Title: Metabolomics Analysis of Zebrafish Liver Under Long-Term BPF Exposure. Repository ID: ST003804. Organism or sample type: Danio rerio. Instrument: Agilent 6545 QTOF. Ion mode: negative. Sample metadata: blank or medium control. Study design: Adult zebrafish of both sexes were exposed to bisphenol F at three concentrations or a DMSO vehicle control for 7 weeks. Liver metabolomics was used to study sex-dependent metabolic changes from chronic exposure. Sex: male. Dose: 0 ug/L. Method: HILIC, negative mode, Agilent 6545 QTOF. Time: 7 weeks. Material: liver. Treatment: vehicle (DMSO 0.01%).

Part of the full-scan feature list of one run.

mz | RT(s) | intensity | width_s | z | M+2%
191.0 | 439 | 3.1e2 | 19 | - | -
307.0 | 450 | 3.3e2 | 5 | - | -
166.1 | 451 | 3.5e2 | 34 | - | -
202.0 | 452 | 4.0e2 | 4 | - | -
252.9 | 453 | 4.1e2 | 6 | - | -
196.0 | 457 | 4.0e2 | 6 | - | -
121.0 | 459 | 2.7e2 | 13 | - | -
176.9 | 460 | 2.8e2 | 9 | - | -
339.9 | 462 | 3.3e2 | 32 | - | -
357.0 | 463 | 3.0e2 | 4 | - | -
87.0 | 464 | 2.3e2 | 13 | - | -
330.9 | 466 | 2.6e2 | 5 | - | -
115.1 | 468 | 4.2e2 | 27 | - | -
221.1 | 470 | 3.6e2 | 6 | - | -
147.0 | 478 | 3.4e2 | 22 | - | -
293.2 | 486 | 2.6e2 | 18 | - | -
175.0 | 488 | 2.9e2 | 16 | - | -
129.0 | 489 | 3.9e2 | 5 | - | -
744.1 | 494 | 3.0e2 | 5 | - | -
85.0 | 496 | 3.2e2 | 64 | - | -
123.0 | 498 | 4.0e2 | 13 | - | -
89.0 | 500 | 3.9e2 | 22 | - | -
143.1 | 502 | 3.2e2 | 17 | - | -
75.0 | 508 | 4.0e2 | 8 | - | -
85.0 | 526 | 3.6e2 | 11 | - | -
97.0 | 536 | 3.9e2 | 16 | - | -
157.1 | 538 | 2.8e2 | 9 | - | -
97.0 | 544 | 3.5e2 | 13 | - | -
157.1 | 555 | 2.9e2 | 8 | - | -
97.0 | 558 | 4.0e2 | 21 | - | -
85.0 | 558 | 2.8e2 | 20 | - | -
145.0 | 564 | 2.8e2 | 13 | - | -
339.9 | 566 | 2.9e2 | 8 | - | -
145.0 | 583 | 2.8e2 | 6 | - | -
97.0 | 586 | 4.1e2 | 11 | - | -
115.1 | 589 | 3.8e2 | 104 | - | -
143.1 | 593 | 2.5e2 | 13 | - | -
339.9 | 614 | 2.5e2 | 7 | - | -
85.0 | 618 | 2.4e2 | 15 | - | -
191.0 | 630 | 3.2e2 | 26 | - | -
